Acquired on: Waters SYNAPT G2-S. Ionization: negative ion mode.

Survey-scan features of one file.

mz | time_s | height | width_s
179.056 | 505 | 2.1e2 | 76
174.865 | 505 | 1.9e2 | 96
191.108 | 505 | 1.2e2 | 28
271.065 | 509 | 1.3e3 | 25
485.276 | 509 | 7.7e2 | 25
352.083 | 509 | 2.4e2 | 48
295.136 | 513 | 2.6e2 | 56
529.303 | 521 | 6.2e2 | 16
573.179 | 524 | 3.1e3 | 20
269.211 | 524 | 6.5e2 | 20
396.891 | 524 | 4.0e2 | 127
393.169 | 524 | 3.4e2 | 31
340.200 | 524 | 2.7e2 | 43
381.230 | 524 | 1.8e2 | 56
520.263 | 529 | 9.0e2 | 25
176.895 | 529 | 4.1e2 | 73
335.224 | 529 | 3.3e2 | 33
283.110 | 529 | 2.9e2 | 51
187.942 | 529 | 2.0e2 | 48
267.143 | 529 | 1.6e2 | 40
297.242 | 533 | 1.8e3 | 21
371.241 | 533 | 1.3e3 | 25
343.247 | 533 | 8.7e2 | 16
315.252 | 533 | 5.8e2 | 21
266.151 | 533 | 5.4e2 | 96
295.225 | 533 | 2.8e2 | 51
489.277 | 537 | 6.2e2 | 16
129.977 | 537 | 5.1e2 | 53
367.214 | 537 | 3.9e2 | 28
132.903 | 537 | 1.6e2 | 44
473.281 | 541 | 1.1e3 | 32
150.915 | 541 | 5.8e2 | 68
328.903 | 546 | 7.0e2 | 76
332.920 | 546 | 2.2e2 | 36
349.204 | 546 | 1.8e2 | 28
264.160 | 549 | 1.1e3 | 12
309.173 | 549 | 5.4e2 | 77
102.949 | 549 | 4.5e2 | 71
192.929 | 549 | 4.3e2 | 121
367.246 | 552 | 2.4e3 | 15
257.211 | 552 | 4.4e2 | 36
307.194 | 552 | 4.2e2 | 23
244.082 | 552 | 2.4e2 | 28
309.144 | 561 | 1.4e3 | 16
240.909 | 561 | 2.9e2 | 28
464.876 | 561 | 2.9e2 | 40
840.695 | 561 | 1.9e2 | 36
662.821 | 561 | 1.5e2 | 25
442.893 | 565 | 5.0e2 | 84
285.242 | 565 | 3.6e2 | 36
824.721 | 565 | 2.4e2 | 45
250.839 | 565 | 2.3e2 | 33
271.227 | 569 | 3.2e3 | 25
394.889 | 569 | 9.1e2 | 56
118.927 | 569 | 8.1e2 | 49
177.903 | 569 | 5.6e2 | 40
258.915 | 569 | 5.5e2 | 76
146.939 | 569 | 5.5e2 | 121
199.850 | 569 | 5.3e2 | 48
195.050 | 569 | 5.0e2 | 84
396.886 | 569 | 4.3e2 | 43
598.847 | 569 | 3.9e2 | 28
180.899 | 569 | 3.6e2 | 48
614.821 | 569 | 3.3e2 | 36
260.916 | 569 | 3.1e2 | 89
656.887 | 569 | 2.0e2 | 25
194.905 | 574 | 2.0e3 | 161
117.929 | 574 | 1.9e3 | 65
114.934 | 574 | 1.0e3 | 41
216.853 | 574 | 9.0e2 | 32
377.271 | 574 | 5.9e2 | 63
179.057 | 574 | 4.3e2 | 36
165.979 | 574 | 4.0e2 | 117
280.989 | 574 | 4.0e2 | 84
181.071 | 574 | 3.7e2 | 93
100.926 | 574 | 3.7e2 | 112
384.858 | 574 | 3.3e2 | 56
193.036 | 574 | 3.2e2 | 36
462.876 | 574 | 3.1e2 | 40
187.098 | 574 | 3.0e2 | 65
682.808 | 574 | 2.6e2 | 88
477.196 | 574 | 2.6e2 | 15
334.918 | 574 | 2.4e2 | 48
790.681 | 574 | 2.0e2 | 32
138.910 | 574 | 2.0e2 | 33
430.802 | 574 | 2.0e2 | 25
326.903 | 577 | 9.6e2 | 56
254.925 | 577 | 5.4e2 | 53
510.881 | 577 | 4.0e2 | 71
146.923 | 577 | 3.0e2 | 35
332.843 | 577 | 2.8e2 | 64
171.947 | 577 | 2.7e2 | 40
750.792 | 577 | 2.2e2 | 28
119.035 | 577 | 2.0e2 | 28
190.928 | 581 | 1.1e3 | 45
427.176 | 581 | 1.1e3 | 15
358.846 | 581 | 8.3e2 | 81
256.846 | 581 | 5.7e2 | 36
294.830 | 581 | 4.3e2 | 68
546.831 | 581 | 4.1e2 | 48
186.939 | 581 | 3.1e2 | 45
316.873 | 581 | 3.0e2 | 61
191.056 | 581 | 2.9e2 | 81
223.841 | 581 | 2.4e2 | 60
348.814 | 581 | 2.4e2 | 28
370.955 | 581 | 2.2e2 | 25
266.852 | 581 | 1.9e2 | 23
342.871 | 585 | 1.2e3 | 68
410.858 | 585 | 7.4e2 | 53
172.991 | 585 | 5.3e2 | 69
128.960 | 585 | 4.9e2 | 32
442.807 | 585 | 4.3e2 | 79
271.063 | 585 | 4.3e2 | 61
272.882 | 585 | 4.0e2 | 52
257.078 | 585 | 3.8e2 | 64
698.782 | 585 | 3.8e2 | 36
239.835 | 585 | 3.7e2 | 16
798.714 | 585 | 3.4e2 | 117
800.729 | 585 | 3.2e2 | 32
478.843 | 585 | 3.1e2 | 52
374.809 | 585 | 2.8e2 | 63
578.869 | 585 | 2.7e2 | 148
181.992 | 585 | 2.4e2 | 109
746.706 | 585 | 2.1e2 | 33
274.884 | 589 | 1.7e3 | 48
206.898 | 589 | 1.1e3 | 71
620.838 | 589 | 7.8e2 | 45
426.832 | 589 | 6.0e2 | 48
290.858 | 589 | 5.6e2 | 35
432.192 | 589 | 5.1e2 | 56
562.806 | 589 | 4.6e2 | 53
264.855 | 589 | 4.4e2 | 33
646.765 | 589 | 4.3e2 | 56
782.740 | 589 | 4.1e2 | 20
433.188 | 589 | 3.8e2 | 89
191.019 | 589 | 3.7e2 | 101
196.024 | 589 | 3.7e2 | 60
814.690 | 589 | 3.6e2 | 41
766.770 | 589 | 2.7e2 | 84
196.900 | 589 | 2.5e2 | 20
696.773 | 589 | 2.4e2 | 60
292.987 | 589 | 2.3e2 | 28
213.038 | 589 | 2.3e2 | 68
197.067 | 589 | 1.8e2 | 32
238.834 | 594 | 1.4e3 | 36
104.954 | 594 | 7.5e2 | 45
588.894 | 594 | 5.3e2 | 76
494.819 | 594 | 3.9e2 | 108
478.849 | 594 | 3.8e2 | 48
165.041 | 594 | 3.8e2 | 89
526.759 | 594 | 3.2e2 | 25
111.009 | 594 | 3.2e2 | 145
662.833 | 594 | 2.5e2 | 36
606.871 | 594 | 2.3e2 | 36
412.862 | 594 | 2.2e2 | 49
306.822 | 597 | 7.2e2 | 73
594.841 | 597 | 5.0e2 | 96
312.834 | 597 | 3.9e2 | 40
407.186 | 597 | 3.6e2 | 92
546.835 | 597 | 3.2e2 | 33
788.686 | 597 | 2.5e2 | 36
748.787 | 597 | 2.4e2 | 76
236.960 | 597 | 2.3e2 | 40
804.656 | 597 | 2.3e2 | 31
716.755 | 597 | 2.3e2 | 48
644.763 | 597 | 1.9e2 | 36
782.730 | 597 | 1.6e2 | 49
144.923 | 602 | 2.9e3 | 120
134.895 | 602 | 2.8e3 | 252
431.191 | 602 | 1.4e3 | 61
101.934 | 602 | 9.4e2 | 77
222.841 | 602 | 8.8e2 | 61
374.907 | 602 | 6.5e2 | 44
212.910 | 602 | 5.4e2 | 100
568.820 | 602 | 5.0e2 | 25
183.015 | 602 | 4.1e2 | 63
141.924 | 602 | 3.8e2 | 144
142.928 | 602 | 3.3e2 | 41
714.755 | 602 | 3.1e2 | 79
343.873 | 602 | 2.5e2 | 45
544.822 | 602 | 2.4e2 | 36
730.813 | 602 | 2.2e2 | 48
165.006 | 602 | 2.2e2 | 45
102.957 | 605 | 1.4e3 | 105
688.828 | 605 | 6.4e2 | 45
240.929 | 605 | 5.7e2 | 96
630.794 | 605 | 3.6e2 | 63
201.859 | 605 | 3.5e2 | 92
228.902 | 605 | 3.5e2 | 68
756.738 | 605 | 3.1e2 | 53
312.837 | 605 | 3.0e2 | 84
780.731 | 605 | 2.6e2 | 28
662.745 | 605 | 2.5e2 | 28
101.942 | 605 | 1.7e2 | 28
308.915 | 609 | 5.0e2 | 69
578.780 | 609 | 4.6e2 | 61
296.890 | 609 | 3.0e2 | 56
680.799 | 609 | 2.7e2 | 64
816.775 | 609 | 2.7e2 | 48
656.881 | 609 | 2.5e2 | 48
836.694 | 609 | 1.5e2 | 43
348.818 | 609 | 1.4e2 | 28
244.975 | 614 | 3.4e2 | 100
198.865 | 614 | 2.0e2 | 117
184.917 | 614 | 1.7e2 | 31
730.725 | 617 | 3.8e2 | 64
264.966 | 617 | 3.4e2 | 77
444.889 | 617 | 2.9e2 | 44
416.803 | 617 | 2.2e2 | 44
528.853 | 617 | 2.2e2 | 48
614.821 | 617 | 1.7e2 | 40
181.977 | 617 | 1.4e2 | 16
200.858 | 622 | 1.8e3 | 84
280.898 | 622 | 3.8e2 | 76
824.793 | 622 | 3.6e2 | 43
102.932 | 622 | 3.6e2 | 81
154.947 | 622 | 3.3e2 | 125
698.773 | 622 | 2.6e2 | 40
138.910 | 622 | 2.2e2 | 52
526.769 | 622 | 2.2e2 | 52
614.812 | 622 | 1.5e2 | 36
307.194 | 625 | 1.1e3 | 41
369.172 | 625 | 5.4e2 | 31
237.943 | 625 | 3.4e2 | 40
736.754 | 625 | 2.5e2 | 28
394.886 | 625 | 2.5e2 | 36
307.158 | 625 | 2.0e2 | 33
810.680 | 630 | 2.5e2 | 20
341.206 | 630 | 2.1e2 | 44
842.773 | 630 | 1.9e2 | 23
606.870 | 630 | 1.7e2 | 36
500.835 | 633 | 4.4e2 | 44
558.800 | 633 | 3.2e2 | 76
236.959 | 633 | 3.0e2 | 20
460.864 | 633 | 2.6e2 | 137
678.710 | 633 | 2.5e2 | 72
638.812 | 633 | 2.4e2 | 28
596.835 | 633 | 2.3e2 | 40
516.805 | 633 | 2.2e2 | 44
228.885 | 633 | 1.8e2 | 28
250.966 | 633 | 1.7e2 | 71
238.815 | 637 | 3.6e2 | 49
246.038 | 637 | 3.5e2 | 31
392.876 | 637 | 3.1e2 | 72
820.719 | 637 | 2.7e2 | 31
334.920 | 637 | 2.4e2 | 20
374.819 | 637 | 2.2e2 | 84
442.887 | 637 | 2.1e2 | 31
243.062 | 637 | 2.1e2 | 33
758.816 | 637 | 1.8e2 | 64
168.029 | 637 | 1.5e2 | 24
578.773 | 637 | 1.3e2 | 28
172.957 | 637 | 1.0e2 | 36
432.849 | 641 | 4.2e2 | 61
128.929 | 641 | 4.2e2 | 89
662.827 | 641 | 3.1e2 | 20
406.854 | 641 | 2.7e2 | 15
806.743 | 641 | 2.6e2 | 33
630.787 | 641 | 1.5e2 | 48
102.939 | 645 | 2.4e2 | 28
328.808 | 645 | 1.3e2 | 31
409.309 | 650 | 2.5e3 | 16
337.205 | 650 | 1.1e3 | 31
191.021 | 650 | 2.2e2 | 88
833.740 | 650 | 1.4e2 | 24
170.944 | 653 | 6.1e2 | 156
254.927 | 653 | 1.7e2 | 52
322.915 | 653 | 1.6e2 | 67
220.955 | 658 | 3.7e2 | 156
209.079 | 658 | 3.2e2 | 67
668.766 | 658 | 3.1e2 | 23
350.895 | 658 | 2.7e2 | 23
684.737 | 658 | 2.4e2 | 31
224.999 | 658 | 1.7e2 | 35
333.135 | 661 | 8.0e2 | 24
365.141 | 661 | 4.6e2 | 52
246.038 | 661 | 4.4e2 | 123
586.806 | 661 | 3.4e2 | 44
360.973 | 661 | 3.2e2 | 33
238.837 | 661 | 3.0e2 | 28
736.739 | 661 | 2.4e2 | 56
228.902 | 661 | 2.1e2 | 36
778.740 | 661 | 1.7e2 | 36
408.851 | 661 | 1.4e2 | 67
172.941 | 661 | 1.4e2 | 97
183.008 | 665 | 2.1e2 | 36
348.884 | 669 | 4.2e2 | 52
432.844 | 669 | 2.7e2 | 39
826.811 | 669 | 1.6e2 | 36
364.868 | 673 | 3.8e2 | 36
338.868 | 673 | 3.6e2 | 20
324.890 | 673 | 3.5e2 | 39
239.069 | 673 | 2.8e2 | 20
183.014 | 673 | 2.8e2 | 87
142.929 | 673 | 2.3e2 | 43
191.056 | 673 | 1.9e2 | 79
752.725 | 673 | 1.6e2 | 48
296.871 | 673 | 1.4e2 | 56
277.067 | 673 | 1.4e2 | 72
491.357 | 673 | 1.3e2 | 33
720.782 | 678 | 5.4e2 | 36
236.961 | 678 | 3.3e2 | 71
544.825 | 678 | 3.0e2 | 41
266.935 | 678 | 2.6e2 | 36
780.728 | 678 | 2.4e2 | 80
836.681 | 678 | 2.3e2 | 71
243.062 | 678 | 2.2e2 | 28
256.902 | 678 | 2.1e2 | 35
490.816 | 678 | 2.1e2 | 80
794.710 | 678 | 1.9e2 | 56
119.035 | 678 | 1.9e2 | 56
137.025 | 678 | 1.7e2 | 28
825.807 | 678 | 1.6e2 | 24
121.030 | 681 | 4.0e2 | 39
689.837 | 681 | 3.1e2 | 33
712.739 | 681 | 2.6e2 | 23
706.805 | 681 | 2.1e2 | 108
766.762 | 681 | 1.4e2 | 61
805.742 | 686 | 2.8e2 | 44
773.797 | 686 | 2.2e2 | 48
798.799 | 686 | 2.2e2 | 56
144.045 | 689 | 2.7e2 | 61
820.714 | 689 | 2.6e2 | 20
730.814 | 689 | 2.0e2 | 87
722.775 | 693 | 3.7e2 | 52
806.735 | 693 | 3.5e2 | 44
265.950 | 697 | 2.5e2 | 36
271.061 | 697 | 2.2e2 | 24
448.830 | 697 | 1.5e2 | 23
704.802 | 701 | 9.6e2 | 88
738.748 | 701 | 3.6e2 | 44
125.929 | 701 | 2.6e2 | 132
149.995 | 701 | 2.1e2 | 56
280.987 | 701 | 1.9e2 | 24
198.865 | 701 | 1.1e2 | 16
178.051 | 705 | 1.3e3 | 260
385.936 | 705 | 3.6e2 | 35
621.847 | 705 | 3.5e2 | 28
278.970 | 705 | 1.8e2 | 40
586.805 | 705 | 1.8e2 | 44
822.704 | 705 | 1.5e2 | 39
710.738 | 705 | 1.2e2 | 24
678.798 | 709 | 4.7e2 | 87
554.851 | 709 | 2.8e2 | 52
181.072 | 709 | 2.5e2 | 79
213.037 | 709 | 2.4e2 | 120
841.782 | 709 | 1.8e2 | 35
114.990 | 709 | 1.7e2 | 31
146.939 | 709 | 1.5e2 | 71
134.061 | 714 | 3.5e2 | 97
642.763 | 714 | 3.3e2 | 91
789.763 | 714 | 2.9e2 | 64
476.837 | 714 | 2.8e2 | 52
294.181 | 714 | 2.4e2 | 95
350.889 | 714 | 2.0e2 | 59
689.830 | 714 | 1.8e2 | 40
674.857 | 714 | 1.6e2 | 33
409.311 | 717 | 3.7e2 | 96
171.067 | 717 | 9.5e1 | 40
778.740 | 720 | 2.7e2 | 51
684.739 | 720 | 2.1e2 | 20
172.958 | 720 | 1.8e2 | 36
491.357 | 720 | 1.5e2 | 15
410.862 | 720 | 1.5e2 | 40
521.910 | 720 | 1.3e2 | 44
512.921 | 720 | 1.1e2 | 31
558.798 | 725 | 3.4e2 | 43
364.872 | 725 | 3.2e2 | 36
257.078 | 725 | 2.5e2 | 84
168.989 | 725 | 1.9e2 | 16
656.880 | 725 | 1.8e2 | 84
322.892 | 729 | 7.4e2 | 155
376.902 | 729 | 3.1e2 | 59
334.917 | 729 | 3.0e2 | 43
654.788 | 729 | 2.6e2 | 125
311.199 | 729 | 2.4e2 | 43
832.739 | 729 | 2.3e2 | 48
489.274 | 729 | 2.2e2 | 28
154.946 | 729 | 2.1e2 | 36
244.975 | 729 | 1.8e2 | 36
820.705 | 733 | 3.5e2 | 56
250.145 | 733 | 2.5e2 | 115
326.903 | 733 | 2.1e2 | 79
149.994 | 733 | 2.1e2 | 24
434.855 | 733 | 1.9e2 | 51
212.002 | 733 | 1.9e2 | 87
815.773 | 733 | 1.6e2 | 56
151.013 | 733 | 1.4e2 | 36
187.098 | 737 | 4.3e2 | 48
187.023 | 737 | 2.3e2 | 43
257.049 | 737 | 2.1e2 | 44
360.973 | 737 | 1.9e2 | 56
283.108 | 737 | 1.6e2 | 28
271.064 | 742 | 3.5e2 | 92
670.761 | 742 | 2.2e2 | 56
702.723 | 742 | 1.4e2 | 28
847.718 | 742 | 1.4e2 | 33
772.787 | 745 | 1.0e3 | 33
381.232 | 745 | 7.0e2 | 31
292.989 | 745 | 2.6e2 | 28
